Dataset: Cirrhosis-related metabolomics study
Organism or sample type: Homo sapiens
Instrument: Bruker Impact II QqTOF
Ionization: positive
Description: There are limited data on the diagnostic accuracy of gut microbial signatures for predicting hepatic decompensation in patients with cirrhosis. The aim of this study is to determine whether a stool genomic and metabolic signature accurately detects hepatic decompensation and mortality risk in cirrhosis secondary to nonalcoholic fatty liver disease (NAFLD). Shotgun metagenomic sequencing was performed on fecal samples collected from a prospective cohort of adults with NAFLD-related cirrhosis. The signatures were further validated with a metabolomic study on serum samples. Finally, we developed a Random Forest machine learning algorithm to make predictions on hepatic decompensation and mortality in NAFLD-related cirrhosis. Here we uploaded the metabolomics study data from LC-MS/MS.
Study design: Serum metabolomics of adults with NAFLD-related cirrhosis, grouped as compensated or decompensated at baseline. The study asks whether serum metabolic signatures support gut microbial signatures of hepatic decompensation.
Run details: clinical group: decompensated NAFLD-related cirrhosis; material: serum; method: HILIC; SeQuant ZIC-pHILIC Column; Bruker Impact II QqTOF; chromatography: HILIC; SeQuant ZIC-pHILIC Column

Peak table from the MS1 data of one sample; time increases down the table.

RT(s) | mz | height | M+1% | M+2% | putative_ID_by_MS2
640 | 124.087 | 4.2e3 | - | - | C6H10N3+
640 | 294.155 | 3.9e3 | 19 | - |
640 | 262.129 | 3.7e3 | - | - |
642 | 276.119 | 5.0e4 | 11 | 5 | C10H18N3O6+
642 | 288.074 | 6.7e3 | - | - |
642 | 134.045 | 3.5e3 | - | - |
645 | 310.132 | 4.5e3 | - | - |
645 | 205.082 | 3.2e3 | - | - | C7H13N2O5+
652 | 191.067 | 5.1e3 | - | - |
655 | 176.067 | 6.9e3 | - | - |
655 | 309.129 | 2.6e4 | - | - | C11H21N2O8+
655 | 198.098 | 9.3e3 | 9 | - |
655 | 203.053 | 8.4e3 | - | - |
658 | 383.116 | 4.2e3 | - | - |
666 | 98.975 | 3.4e3 | - | - |
721 | 241.031 | 1.3e4 | 11 | 11 | Cystine, C6H12N2O4S2 [M+H]+
725 | 156.077 | 2.3e4 | - | - | histidine, C6H9N3O2 [M+H]+
755 | 110.071 | 4.0e3 | - | - |
758 | 309.129 | 4.4e3 | - | - | C11H21N2O8+
763 | 315.231 | 4.4e3 | - | - | C21H31O2+
766 | 133.028 | 4.5e4 | - | - |
766 | 593.004 | 3.6e3 | - | - |
766 | 310.192 | 3.4e3 | - | - |
766 | 248.021 | 3.2e3 | - | - |
782 | 170.093 | 1.8e4 | - | - | C7H12N3O2+
783 | 156.077 | 2.2e4 | - | - | histidine, C6H9N3O2 [M+H]+
788 | 110.072 | 3.7e3 | - | - |
867 | 203.150 | 2.2e4 | 12 | - | Symmetric dimethylarginine, C8H18N4O2 [M+H]+
876 | 189.160 | 1.8e4 | 11 | - | C9H21N2O2+
885 | 175.145 | 5.7e3 | - | - |
923 | 161.129 | 7.3e3 | 13 | - | C7H17N2O2+
946 | 309.165 | 5.6e3 | - | - | fructosyl-lysine, C12H24N2O7 [M+H]+
960 | 295.150 | 5.5e3 | 16 | - | C11H23N2O7+
968 | 169.095 | 3.2e3 | - | - |
971 | 147.113 | 1.6e5 | 7 | 1 |
971 | 130.087 | 5.2e4 | 8 | - | C6H12NO2+
971 | 84.081 | 5.9e3 | - | - |
971 | 293.218 | 4.8e3 | - | - |
971 | 129.103 | 3.4e3 | - | - |
996 | 133.098 | 7.9e4 | 6 | - | C5H13N2O2+
996 | 116.071 | 4.5e4 | 7 | - |
996 | 115.087 | 1.1e4 | - | - |
997 | 118.087 | 6.4e3 | - | - |
999 | 265.187 | 4.3e3 | 20 | - | C10H25N4O4+
1000 | 70.065 | 3.7e3 | - | - |
1025 | 175.119 | 4.3e4 | 9 | - |
1028 | 197.101 | 6.8e3 | - | - |
1028 | 486.978 | 4.9e3 | 14 | - |
1028 | 568.979 | 4.0e3 | - | - |
1028 | 650.984 | 3.9e3 | 16 | - |
1028 | 732.985 | 3.8e3 | - | - |
1031 | 219.083 | 6.3e3 | 8 | - |
1034 | 788.003 | 3.7e3 | 21 | - |
1034 | 706.001 | 3.2e3 | 44 | - |
1038 | 90.976 | 5.5e3 | - | - |
1041 | 172.980 | 1.1e4 | - | - |
1044 | 829.003 | 1.2e4 | - | - |
1044 | 993.010 | 5.2e3 | - | - |
1047 | 104.992 | 8.6e5 | 2 | - |
1047 | 187.999 | 3.1e4 | - | - |
1047 | 81.031 | 1.5e4 | 5 | - |
1047 | 918.016 | 7.2e3 | 26 | - |
1047 | 754.511 | 5.3e3 | - | - |
1050 | 433.004 | 3.4e5 | 10 | 3 |
1050 | 254.983 | 3.5e4 | 6 | 2 |
1050 | 713.008 | 1.1e4 | 15 | - |
1050 | 720.518 | 1.1e4 | 12 | - |
1050 | 966.025 | 1.1e4 | 59 | - |
1050 | 836.012 | 1.0e4 | 54 | - |
1050 | 877.014 | 9.6e3 | 19 | - |
1050 | 884.523 | 7.8e3 | 55 | - |
1050 | 959.016 | 7.1e3 | 22 | - |
1050 | 638.514 | 6.7e3 | 42 | - |
1050 | 925.526 | 6.7e3 | 105 | - |
1050 | 713.509 | 4.6e3 | - | - |
1050 | 959.518 | 3.3e3 | 21 | - |
1050 | 583.999 | 3.2e3 | - | - |
1053 | 268.998 | 1.1e6 | 6 | 1 |
1053 | 515.008 | 3.7e5 | 12 | 3 |
1053 | 597.011 | 1.9e5 | 15 | 4 |
1053 | 679.014 | 1.3e5 | 17 | 4 |
1053 | 843.020 | 6.4e4 | 25 | 7 |
1053 | 925.022 | 2.9e4 | 24 | 6 |
1053 | 720.016 | 2.7e4 | 15 | - |
1053 | 802.018 | 2.6e4 | 19 | - |
1053 | 418.989 | 1.9e4 | - | - |
1053 | 638.013 | 1.8e4 | 15 | - |
1053 | 664.998 | 1.7e4 | 17 | - |
1053 | 761.518 | 1.1e4 | 14 | - |
1053 | 802.520 | 1.1e4 | 16 | - |
1053 | 843.522 | 1.0e4 | 160 | - |
1053 | 672.006 | 8.3e3 | - | - |
1053 | 631.005 | 5.6e3 | 17 | - |
1053 | 795.512 | 5.3e3 | 14 | - |
1056 | 186.995 | 7.5e5 | - | - |
1056 | 351.001 | 1.1e5 | 10 | 3 |
1056 | 761.016 | 9.4e4 | 18 | 5 |
1056 | 500.992 | 2.9e4 | 16 | - |
1056 | 884.022 | 1.6e4 | 27 | - |
1056 | 795.011 | 1.2e4 | - | - |
1056 | 754.009 | 1.1e4 | - | - |
1056 | 679.516 | 8.8e3 | 10 | - |
1056 | 189.000 | 6.7e3 | - | - |
1056 | 911.006 | 6.2e3 | - | - |
1056 | 1000.020 | 5.3e3 | 26 | - |
1056 | 877.516 | 4.3e3 | 14 | - |
1056 | 336.985 | 4.3e3 | - | - |
1056 | 830.007 | 3.2e3 | 35 | - |
1059 | 747.001 | 1.5e4 | - | - |
1059 | 918.517 | 3.9e3 | - | - |
1065 | 582.995 | 1.8e4 | - | - |
1065 | 123.003 | 4.8e3 | - | - |
1065 | 106.997 | 4.6e3 | - | - |
1082 | 284.972 | 4.9e4 | 7 | 9 |
1082 | 530.982 | 2.8e4 | 15 | 11 |
1082 | 612.984 | 1.7e4 | 18 | 12 |
1082 | 694.986 | 1.3e4 | 21 | - |
1082 | 776.990 | 7.2e3 | - | - |
1082 | 680.971 | 6.2e3 | 16 | - |
1082 | 858.993 | 4.4e3 | 31 | - |
1085 | 120.967 | 4.9e4 | 3 | 8 |
1085 | 202.970 | 3.7e4 | 5 | 9 |
1085 | 448.978 | 2.6e4 | 12 | 11 |
1085 | 366.975 | 1.3e4 | 13 | 11 |
1085 | 516.967 | 8.5e3 | 14 | 11 |
1085 | 598.969 | 6.0e3 | 20 | 15 |
1085 | 434.963 | 5.5e3 | 13 | 15 |
1085 | 762.972 | 4.1e3 | 33 | - |
1085 | 792.963 | 3.6e3 | - | - |
1088 | 464.952 | 1.4e4 | 13 | 18 |
1088 | 628.959 | 9.0e3 | - | - |
1088 | 270.957 | 6.9e3 | - | - |
1088 | 710.962 | 5.5e3 | 25 | - |
1088 | 696.946 | 3.9e3 | 26 | - |
1088 | 778.948 | 3.2e3 | - | - |
1091 | 300.946 | 1.5e4 | 8 | 16 |
1091 | 546.956 | 1.4e4 | 15 | 21 |
1091 | 382.949 | 6.8e3 | - | - |
1091 | 532.940 | 6.1e3 | 21 | 21 |
1091 | 614.943 | 4.4e3 | 19 | 22 |
1094 | 218.943 | 1.6e4 | 5 | 16 |
1094 | 562.930 | 6.5e3 | 18 | 28 |
1094 | 644.931 | 4.9e3 | - | - |
1094 | 450.937 | 4.8e3 | - | - |
1097 | 480.927 | 5.4e3 | 14 | 28 |
1100 | 136.941 | 6.9e4 | 3 | 16 |
1100 | 316.920 | 5.8e3 | 11 | 23 |
1100 | 548.915 | 4.4e3 | 13 | 32 |
1100 | 286.930 | 4.2e3 | - | - |
1103 | 234.917 | 3.7e3 | - | - |
1110 | 122.925 | 7.1e3 | - | - |
1331 | 118.087 | 4.0e3 | - | - |
1470 | 83.021 | 6.9e3 | - | - |
1662 | 228.196 | 7.6e3 | - | - | C13H26NO2+
1780 | 73.065 | 3.1e3 | - | - |
